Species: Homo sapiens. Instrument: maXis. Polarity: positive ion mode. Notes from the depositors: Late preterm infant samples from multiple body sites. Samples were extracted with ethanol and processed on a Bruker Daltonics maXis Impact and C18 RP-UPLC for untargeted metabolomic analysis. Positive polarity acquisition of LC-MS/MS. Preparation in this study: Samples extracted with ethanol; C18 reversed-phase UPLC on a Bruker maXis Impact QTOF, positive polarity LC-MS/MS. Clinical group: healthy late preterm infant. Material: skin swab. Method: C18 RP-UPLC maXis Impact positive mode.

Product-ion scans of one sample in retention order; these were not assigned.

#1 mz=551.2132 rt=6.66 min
105.037 / 88; 149.065 / 999; 150.069 / 104; 193.094 / 54

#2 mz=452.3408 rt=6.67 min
89.063 / 246; 105.036 / 211; 107.076 / 111; 111.046 / 145; 113.065 / 93; 145.126 / 195; 149.065 / 163; 155.076 / 999
156.082 / 173; 157.093 / 173; 163.139 / 287; 173.091 / 114; 197.022 / 131; 217.116 / 152; 255.167 / 99; 295.086 / 109
317.210 / 204; 423.199 / 70; 449.307 / 79

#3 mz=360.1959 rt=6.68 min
105.037 / 894; 106.040 / 62; 163.082 / 999; 164.085 / 93; 179.010 / 41; 197.021 / 71; 215.032 / 113

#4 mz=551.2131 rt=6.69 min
105.036 / 101; 149.066 / 999; 150.070 / 96; 163.082 / 75; 193.094 / 66; 333.108 / 32

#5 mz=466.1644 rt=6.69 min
105.037 / 599; 105.075 / 39; 106.040 / 84; 123.060 / 42; 145.024 / 76; 149.066 / 264; 150.069 / 48; 163.036 / 214
163.082 / 198; 179.008 / 70; 181.046 / 184; 197.020 / 146; 215.029 / 193; 233.044 / 37; 243.068 / 55; 267.067 / 74
285.078 / 178; 295.084 / 999; 296.083 / 107; 311.055 / 281; 337.071 / 39; 363.086 / 77; 399.129 / 51; 427.122 / 60
428.130 / 39; 445.133 / 50

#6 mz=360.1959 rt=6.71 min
105.037 / 897; 106.041 / 65; 163.082 / 999; 164.085 / 90; 179.009 / 43; 197.020 / 81; 215.032 / 120

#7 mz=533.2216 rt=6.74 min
105.037 / 859; 106.041 / 73; 149.066 / 49; 163.082 / 999; 164.086 / 126; 179.009 / 56; 197.020 / 98; 209.074 / 39
215.032 / 166; 240.101 / 53; 249.107 / 33; 295.097 / 42; 301.122 / 353; 313.108 / 36; 319.062 / 41; 341.085 / 38
359.095 / 50; 362.142 / 924; 363.145 / 127; 381.117 / 179; 382.120 / 36; 399.128 / 647; 400.131 / 149; 503.158 / 975
504.162 / 298; 505.164 / 58; 521.169 / 339; 522.172 / 102

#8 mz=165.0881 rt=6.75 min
77.041 / 187; 95.052 / 292; 96.056 / 36; 105.039 / 999; 106.042 / 123

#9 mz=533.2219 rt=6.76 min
105.037 / 690; 106.041 / 56; 149.066 / 62; 163.082 / 901; 164.086 / 102; 179.009 / 43; 197.021 / 88; 209.074 / 46
215.032 / 137; 240.101 / 41; 249.107 / 37; 261.089 / 56; 295.099 / 31; 301.122 / 361; 302.124 / 33; 313.109 / 30
319.063 / 97; 362.143 / 903; 363.146 / 115; 381.117 / 158; 382.121 / 30; 399.128 / 556; 400.132 / 125; 503.158 / 999
504.161 / 306; 505.164 / 59; 521.170 / 291; 522.172 / 93

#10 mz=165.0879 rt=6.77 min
77.041 / 165; 95.052 / 288; 96.055 / 26; 105.039 / 999; 106.042 / 127

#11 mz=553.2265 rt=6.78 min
105.037 / 156; 106.054 / 29; 149.066 / 999; 150.070 / 104; 163.082 / 81; 193.093 / 67; 237.136 / 23; 333.109 / 168
334.112 / 32; 431.187 / 99; 432.189 / 27; 553.227 / 769

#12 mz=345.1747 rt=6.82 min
105.037 / 991; 106.041 / 77; 163.082 / 999; 164.085 / 123

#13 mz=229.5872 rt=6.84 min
56.968 / 25; 77.042 / 49; 95.053 / 74; 105.015 / 29; 105.037 / 535; 106.041 / 61; 117.006 / 33; 160.997 / 134
161.999 / 28; 166.002 / 24; 179.010 / 301; 197.021 / 623; 198.025 / 33; 211.034 / 32; 215.031 / 999; 216.038 / 43

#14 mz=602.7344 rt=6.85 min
85.104 / 30; 89.062 / 192; 102.071 / 58; 121.069 / 110; 124.086 / 83; 133.091 / 278; 144.084 / 49; 146.099 / 60
147.086 / 65; 163.080 / 45; 165.099 / 74; 166.097 / 40; 177.119 / 165; 221.146 / 25; 243.109 / 26; 247.217 / 167
261.119 / 232; 291.247 / 88; 362.144 / 26; 363.190 / 33; 365.150 / 999; 366.154 / 220; 367.159 / 40; 407.217 / 62
408.232 / 30; 425.359 / 38; 451.250 / 87; 495.274 / 79

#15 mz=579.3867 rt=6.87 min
89.063 / 655; 102.072 / 275; 121.070 / 646; 124.086 / 256; 133.091 / 999; 137.070 / 142; 144.082 / 240; 147.085 / 238
165.097 / 165; 166.095 / 275; 175.103 / 131; 177.121 / 506; 207.064 / 130; 242.296 / 229; 247.217 / 667; 248.221 / 150
291.242 / 334; 363.192 / 203; 365.154 / 149; 366.157 / 239; 407.221 / 474; 451.249 / 498; 452.250 / 178; 495.277 / 404
539.303 / 145

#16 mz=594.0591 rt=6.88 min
89.063 / 528; 121.070 / 437; 124.085 / 389; 133.091 / 999; 135.086 / 138; 144.083 / 414; 147.086 / 200; 149.103 / 148
155.105 / 146; 163.081 / 202; 165.097 / 203; 166.096 / 260; 177.119 / 558; 210.127 / 216; 221.146 / 166; 247.216 / 574
248.220 / 157; 291.246 / 305; 363.194 / 224; 407.221 / 423; 451.248 / 543; 495.275 / 284; 592.370 / 209

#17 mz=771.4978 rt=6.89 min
89.063 / 44; 102.072 / 18; 121.069 / 26; 124.086 / 19; 133.091 / 127; 144.083 / 31; 146.098 / 14; 147.087 / 16
155.106 / 19; 165.099 / 25; 166.097 / 35; 177.120 / 68; 188.112 / 28; 210.128 / 15; 221.151 / 20; 232.142 / 13
247.216 / 73; 291.244 / 64; 292.248 / 15; 407.220 / 23; 427.125 / 56; 445.133 / 20; 451.250 / 19; 495.276 / 22
768.482 / 83; 768.989 / 85; 769.494 / 50; 771.491 / 999

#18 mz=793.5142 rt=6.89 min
85.104 / 10; 89.062 / 41; 102.070 / 12; 121.069 / 18; 124.085 / 17; 133.092 / 100; 144.083 / 46; 146.100 / 10
155.107 / 15; 165.098 / 21; 166.097 / 32; 177.120 / 56; 188.111 / 27; 210.125 / 13; 221.149 / 17; 232.141 / 12
247.217 / 64; 291.244 / 54; 292.250 / 13; 363.192 / 13; 407.222 / 29; 451.251 / 24; 495.279 / 25; 539.302 / 10
790.495 / 69; 791.005 / 91; 791.509 / 52; 793.505 / 999

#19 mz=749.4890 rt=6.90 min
85.104 / 11; 87.047 / 11; 89.063 / 62; 102.072 / 29; 121.070 / 31; 124.086 / 29; 133.092 / 113; 144.082 / 31
146.101 / 17; 147.087 / 17; 155.106 / 19; 165.098 / 16; 166.098 / 28; 177.120 / 56; 188.111 / 18; 221.148 / 19
247.217 / 82; 248.223 / 15; 291.245 / 67; 292.249 / 13; 407.223 / 21; 451.250 / 27; 495.275 / 22; 746.470 / 98
746.975 / 76; 747.481 / 45; 747.985 / 22; 749.480 / 999

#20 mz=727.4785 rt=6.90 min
87.047 / 104; 89.063 / 382; 102.072 / 163; 121.069 / 204; 124.087 / 209; 133.092 / 999; 144.084 / 244; 146.099 / 127
147.088 / 162; 155.108 / 170; 165.098 / 250; 166.098 / 287; 177.120 / 523; 188.111 / 165; 221.149 / 156; 247.217 / 688
248.220 / 118; 291.245 / 536; 292.250 / 129; 365.154 / 109; 366.158 / 99; 407.222 / 202; 451.252 / 229; 495.279 / 160
724.456 / 903; 724.960 / 759; 725.465 / 382; 725.959 / 166

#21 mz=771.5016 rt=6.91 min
89.063 / 29; 102.072 / 18; 121.069 / 20; 124.085 / 17; 133.092 / 92; 144.083 / 36; 146.101 / 12; 147.087 / 15
155.107 / 16; 165.098 / 18; 166.098 / 29; 175.105 / 10; 177.120 / 59; 188.112 / 17; 221.149 / 19; 247.218 / 59
291.245 / 60; 292.248 / 15; 407.222 / 25; 427.125 / 35; 445.139 / 17; 451.250 / 24; 495.277 / 18; 768.485 / 99
768.990 / 84; 769.501 / 50; 770.000 / 24; 771.493 / 999

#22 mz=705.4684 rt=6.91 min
163.083 / 32; 365.153 / 999; 366.156 / 193

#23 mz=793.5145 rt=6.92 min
89.064 / 35; 102.072 / 16; 121.069 / 24; 131.075 / 12; 133.092 / 117; 144.084 / 46; 147.088 / 15; 155.107 / 13
165.099 / 20; 166.098 / 51; 177.120 / 53; 188.111 / 21; 209.127 / 11; 210.128 / 16; 221.148 / 21; 232.145 / 11
247.218 / 66; 273.231 / 10; 291.245 / 63; 333.232 / 10; 363.194 / 10; 407.221 / 25; 451.251 / 29; 495.280 / 31
790.501 / 90; 791.007 / 95; 791.521 / 51; 793.508 / 999

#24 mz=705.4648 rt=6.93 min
133.092 / 21; 163.084 / 27; 365.155 / 999; 366.158 / 197; 702.447 / 23; 705.456 / 236

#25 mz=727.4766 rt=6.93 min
89.064 / 39; 102.071 / 10; 121.070 / 20; 124.087 / 18; 133.093 / 83; 144.083 / 37; 146.101 / 10; 147.088 / 15
149.103 / 9; 155.107 / 9; 165.099 / 19; 166.099 / 23; 177.121 / 43; 188.113 / 13; 210.128 / 14; 221.148 / 16
247.219 / 61; 248.222 / 14; 291.248 / 44; 292.252 / 9; 407.226 / 20; 451.253 / 23; 495.280 / 19; 724.460 / 92
724.963 / 76; 725.466 / 40; 725.973 / 12; 727.470 / 999

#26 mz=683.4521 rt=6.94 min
89.064 / 376; 102.072 / 187; 121.070 / 307; 124.087 / 150; 133.092 / 871; 144.084 / 220; 147.088 / 144; 155.107 / 111
165.099 / 173; 166.099 / 187; 177.121 / 428; 188.112 / 121; 221.150 / 104; 247.219 / 558; 248.222 / 116; 291.247 / 362
337.122 / 127; 338.124 / 137; 341.282 / 104; 365.154 / 355; 366.158 / 384; 407.225 / 193; 451.255 / 212; 495.279 / 143
680.432 / 999; 680.936 / 758; 681.436 / 419; 681.942 / 115

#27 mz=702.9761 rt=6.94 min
89.064 / 32; 133.092 / 65; 144.084 / 21; 163.084 / 52; 177.121 / 29; 247.219 / 45; 291.247 / 37; 365.155 / 999
366.159 / 90

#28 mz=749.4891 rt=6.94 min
89.063 / 54; 102.071 / 16; 121.070 / 18; 124.087 / 15; 133.092 / 88; 144.084 / 36; 146.099 / 12; 147.087 / 20
165.099 / 14; 166.098 / 32; 177.121 / 48; 188.113 / 20; 210.127 / 14; 221.150 / 17; 247.219 / 67; 248.221 / 13
291.248 / 59; 292.249 / 15; 363.197 / 11; 407.227 / 24; 451.256 / 30; 495.283 / 17; 707.327 / 12; 746.473 / 73
746.980 / 63; 747.484 / 33; 747.983 / 15; 749.484 / 999

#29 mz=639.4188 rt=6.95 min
89.064 / 33; 102.072 / 18; 121.070 / 27; 124.086 / 13; 133.092 / 65; 144.084 / 22; 146.102 / 7; 147.088 / 13
149.103 / 7; 155.107 / 8; 165.099 / 17; 166.100 / 16; 177.122 / 35; 188.113 / 10; 221.150 / 9; 247.218 / 52
248.223 / 11; 291.247 / 27; 292.250 / 7; 365.157 / 7; 407.225 / 16; 451.255 / 18; 495.281 / 13; 636.404 / 102
636.905 / 68; 637.406 / 40; 637.910 / 9; 639.412 / 999

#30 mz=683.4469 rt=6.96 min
89.063 / 37; 121.070 / 23; 124.086 / 15; 133.092 / 68; 144.084 / 31; 146.101 / 10; 147.088 / 15; 165.099 / 16
166.101 / 20; 177.122 / 38; 188.113 / 11; 221.151 / 11; 247.218 / 51; 291.246 / 34; 337.122 / 16; 338.127 / 13
341.283 / 10; 365.154 / 48; 366.158 / 50; 367.161 / 9; 407.224 / 21; 451.255 / 21; 495.279 / 17; 680.432 / 75
680.933 / 67; 681.434 / 37; 681.941 / 9; 683.441 / 999

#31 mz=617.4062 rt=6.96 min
89.064 / 30; 102.072 / 12; 121.070 / 32; 124.087 / 15; 133.092 / 60; 144.084 / 15; 146.102 / 8; 147.087 / 13
155.107 / 9; 165.100 / 14; 166.099 / 14; 177.122 / 27; 188.112 / 9; 221.152 / 9; 247.219 / 50; 248.220 / 11
291.246 / 27; 407.224 / 14; 451.254 / 21; 478.015 / 11; 495.281 / 11; 540.032 / 31; 558.042 / 10; 614.390 / 108
614.893 / 78; 615.395 / 37; 615.893 / 13; 617.399 / 999

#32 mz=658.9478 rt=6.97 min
89.064 / 604; 102.073 / 210; 121.070 / 477; 124.086 / 149; 133.092 / 999; 144.084 / 418; 147.088 / 220; 149.106 / 158
155.109 / 102; 163.119 / 107; 165.100 / 262; 166.099 / 324; 177.121 / 549; 188.113 / 184; 210.126 / 109; 221.150 / 176
232.144 / 131; 247.218 / 858; 248.222 / 160; 291.246 / 612; 292.251 / 128; 363.199 / 152; 365.154 / 405; 407.224 / 329
451.254 / 393; 452.259 / 109; 495.284 / 314; 496.288 / 106

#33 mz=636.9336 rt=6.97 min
85.104 / 111; 89.064 / 520; 102.073 / 115; 121.071 / 431; 124.087 / 122; 133.092 / 999; 144.084 / 319; 147.087 / 246
149.105 / 142; 155.108 / 94; 165.099 / 182; 166.098 / 260; 177.121 / 459; 188.114 / 131; 210.128 / 101; 221.150 / 182
247.218 / 698; 248.222 / 141; 291.247 / 517; 292.250 / 106; 363.196 / 132; 407.224 / 263; 451.253 / 361; 452.257 / 94
495.281 / 191; 633.448 / 116

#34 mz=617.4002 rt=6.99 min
85.104 / 8; 89.063 / 23; 121.070 / 26; 124.087 / 10; 133.092 / 56; 144.084 / 21; 147.087 / 14; 149.104 / 9
165.100 / 13; 166.097 / 14; 177.122 / 25; 247.217 / 45; 248.222 / 9; 291.248 / 22; 319.238 / 13; 407.224 / 16
451.252 / 21; 456.010 / 8; 476.016 / 8; 478.011 / 14; 495.279 / 15; 540.031 / 46; 558.044 / 12; 614.389 / 108
614.890 / 80; 615.392 / 31; 615.895 / 11; 617.397 / 999

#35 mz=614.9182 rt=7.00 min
89.063 / 517; 102.071 / 163; 121.070 / 527; 124.085 / 179; 133.092 / 999; 144.084 / 316; 147.087 / 299; 149.104 / 186
163.119 / 101; 165.099 / 266; 166.099 / 353; 177.120 / 638; 188.110 / 102; 210.127 / 103; 221.148 / 157; 247.220 / 799
248.221 / 149; 291.246 / 449; 292.251 / 103; 319.240 / 647; 363.194 / 121; 407.224 / 288; 451.252 / 393; 495.279 / 233
613.365 / 113

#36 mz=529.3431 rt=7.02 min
89.063 / 22; 102.072 / 13; 121.070 / 43; 122.074 / 8; 124.086 / 11; 133.092 / 54; 144.084 / 21; 147.088 / 18
149.102 / 10; 165.099 / 13; 166.099 / 10; 177.121 / 22; 221.149 / 13; 233.084 / 9; 247.217 / 41; 248.220 / 13
251.094 / 9; 291.245 / 22; 363.193 / 13; 407.222 / 22; 451.251 / 21; 495.280 / 25; 526.331 / 120; 526.834 / 99
527.335 / 49; 527.835 / 13; 529.340 / 999

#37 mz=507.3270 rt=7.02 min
85.105 / 16; 89.063 / 53; 121.070 / 108; 133.091 / 68; 144.085 / 16; 147.087 / 29; 149.102 / 17; 165.098 / 15
177.121 / 19; 233.079 / 14; 247.219 / 54; 251.095 / 18; 277.113 / 21; 305.169 / 13; 407.220 / 18; 408.230 / 13
451.253 / 38; 482.303 / 14; 495.275 / 22; 504.319 / 138; 504.821 / 102; 505.315 / 181; 505.381 / 15; 505.825 / 16
507.326 / 999

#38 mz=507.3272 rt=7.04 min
85.104 / 24; 87.047 / 17; 89.061 / 52; 102.073 / 15; 121.069 / 73; 122.072 / 15; 133.092 / 74; 135.085 / 19
147.044 / 18; 147.082 / 24; 149.067 / 17; 166.100 / 26; 177.122 / 39; 233.081 / 15; 247.216 / 47; 251.092 / 25
291.246 / 18; 363.196 / 15; 407.225 / 41; 451.251 / 26; 495.275 / 15; 504.319 / 137; 504.821 / 106; 505.319 / 158
507.328 / 999

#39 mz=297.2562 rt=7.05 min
67.056 / 45; 81.073 / 106; 93.073 / 77; 95.088 / 247; 107.090 / 43; 109.105 / 183; 113.066 / 44; 121.107 / 85
123.122 / 29; 127.082 / 40; 127.119 / 25; 131.093 / 27; 135.123 / 71; 139.119 / 34; 141.133 / 69; 151.158 / 29
153.136 / 67; 155.151 / 44; 169.132 / 180; 169.168 / 375; 170.171 / 40; 183.111 / 46; 183.147 / 999; 184.151 / 70
195.185 / 36; 197.022 / 30; 215.031 / 35; 251.248 / 163

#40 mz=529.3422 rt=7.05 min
80.057 / 11; 89.064 / 45; 102.073 / 12; 121.070 / 45; 124.085 / 11; 133.092 / 76; 135.086 / 13; 147.088 / 18
149.105 / 28; 165.100 / 20; 177.120 / 31; 233.089 / 33; 247.217 / 55; 251.091 / 16; 277.113 / 11; 291.243 / 22
407.221 / 25; 451.252 / 35; 495.280 / 20; 526.335 / 117; 526.663 / 32; 526.834 / 108; 526.998 / 28; 527.335 / 65
529.340 / 999

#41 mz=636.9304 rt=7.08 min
89.063 / 329; 121.069 / 161; 133.092 / 635; 135.086 / 65; 144.082 / 170; 147.086 / 122; 149.100 / 73; 165.096 / 84
166.098 / 174; 177.120 / 311; 188.111 / 103; 221.152 / 60; 247.217 / 539; 248.221 / 73; 255.169 / 68; 291.245 / 362
292.248 / 86; 319.241 / 86; 337.120 / 999; 338.122 / 413; 339.127 / 82; 341.223 / 92; 407.221 / 162; 451.250 / 135
495.279 / 121; 617.447 / 106; 633.445 / 223; 634.458 / 186

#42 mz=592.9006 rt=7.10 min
89.063 / 494; 121.070 / 506; 133.092 / 999; 144.083 / 248; 147.085 / 345; 149.067 / 137; 149.101 / 250; 155.105 / 113
163.083 / 165; 165.099 / 414; 166.097 / 294; 177.119 / 585; 188.111 / 187; 209.126 / 160; 221.149 / 174; 247.216 / 851
248.218 / 170; 261.232 / 112; 291.243 / 807; 292.248 / 162; 379.169 / 112; 407.222 / 210; 447.277 / 114; 451.248 / 250
495.275 / 126; 573.424 / 166; 589.417 / 383; 590.420 / 351

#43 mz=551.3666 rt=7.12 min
89.062 / 11; 102.071 / 6; 121.070 / 15; 133.091 / 24; 144.080 / 5; 147.087 / 5; 149.104 / 6; 177.122 / 9
186.091 / 7; 199.101 / 5; 247.216 / 11; 291.246 / 5; 407.224 / 10; 451.249 / 9; 465.266 / 8; 495.275 / 7
548.342 / 37; 548.840 / 26; 549.345 / 21; 551.374 / 999

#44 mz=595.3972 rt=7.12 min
89.063 / 8; 102.072 / 11; 121.070 / 12; 124.087 / 7; 133.090 / 31; 144.084 / 11; 147.088 / 7; 149.067 / 10
163.081 / 12; 165.100 / 10; 166.098 / 6; 177.119 / 13; 188.111 / 5; 221.144 / 6; 247.213 / 9; 291.242 / 8
407.223 / 12; 451.251 / 8; 569.346 / 6; 592.367 / 31; 592.874 / 29; 593.373 / 13; 595.400 / 999

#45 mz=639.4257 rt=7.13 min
89.063 / 19; 121.069 / 12; 133.090 / 40; 144.083 / 19; 147.085 / 8; 149.100 / 6; 163.085 / 6; 165.098 / 8
166.099 / 6; 177.120 / 17; 221.145 / 8; 232.138 / 6; 247.216 / 9; 291.245 / 12; 292.247 / 6; 305.258 / 5
323.196 / 6; 338.119 / 6; 341.229 / 9; 365.153 / 9; 407.220 / 6; 443.367 / 8; 451.245 / 10; 495.266 / 9
636.399 / 39; 636.900 / 14; 637.410 / 19; 639.426 / 999

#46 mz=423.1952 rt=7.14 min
95.089 / 12; 105.040 / 18; 133.091 / 10; 163.060 / 16; 163.084 / 11; 243.110 / 18; 301.153 / 346; 302.154 / 49
335.201 / 12; 353.218 / 35; 371.224 / 53; 419.206 / 12; 419.291 / 11; 420.299 / 325; 421.301 / 68; 423.195 / 999

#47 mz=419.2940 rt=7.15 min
105.037 / 56; 112.057 / 8; 155.072 / 7; 163.083 / 63; 293.146 / 41; 301.154 / 54; 353.214 / 22; 354.218 / 7
371.225 / 34; 416.761 / 17; 417.768 / 8; 419.294 / 999

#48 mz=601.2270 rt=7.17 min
89.062 / 9; 105.037 / 7; 133.090 / 15; 149.064 / 8; 163.083 / 6; 165.097 / 6; 177.118 / 8; 233.089 / 176
234.092 / 23; 261.122 / 17; 305.256 / 5; 365.151 / 24; 381.110 / 232; 382.114 / 55; 383.118 / 6; 407.079 / 5
421.142 / 5; 479.188 / 95; 480.192 / 30; 599.376 / 16; 601.228 / 999

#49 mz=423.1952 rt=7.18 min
105.037 / 40; 133.091 / 25; 153.002 / 35; 177.121 / 29; 301.153 / 314; 302.158 / 88; 353.213 / 70; 354.167 / 26
371.228 / 79; 372.223 / 29; 420.299 / 398; 421.299 / 78; 423.196 / 999

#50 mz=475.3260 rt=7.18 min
87.048 / 21; 89.062 / 47; 133.092 / 37; 144.084 / 21; 177.116 / 19; 277.108 / 40; 353.208 / 19; 371.230 / 22
405.180 / 28; 427.336 / 21; 450.805 / 20; 472.317 / 166; 472.819 / 120; 473.269 / 26; 473.364 / 919; 475.326 / 999

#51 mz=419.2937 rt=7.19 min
105.037 / 35; 133.092 / 21; 151.006 / 20; 155.073 / 18; 163.081 / 49; 169.019 / 16; 215.026 / 21; 293.153 / 25
301.155 / 29; 353.223 / 25; 371.226 / 19; 372.226 / 18; 416.256 / 32; 416.758 / 22; 419.293 / 999
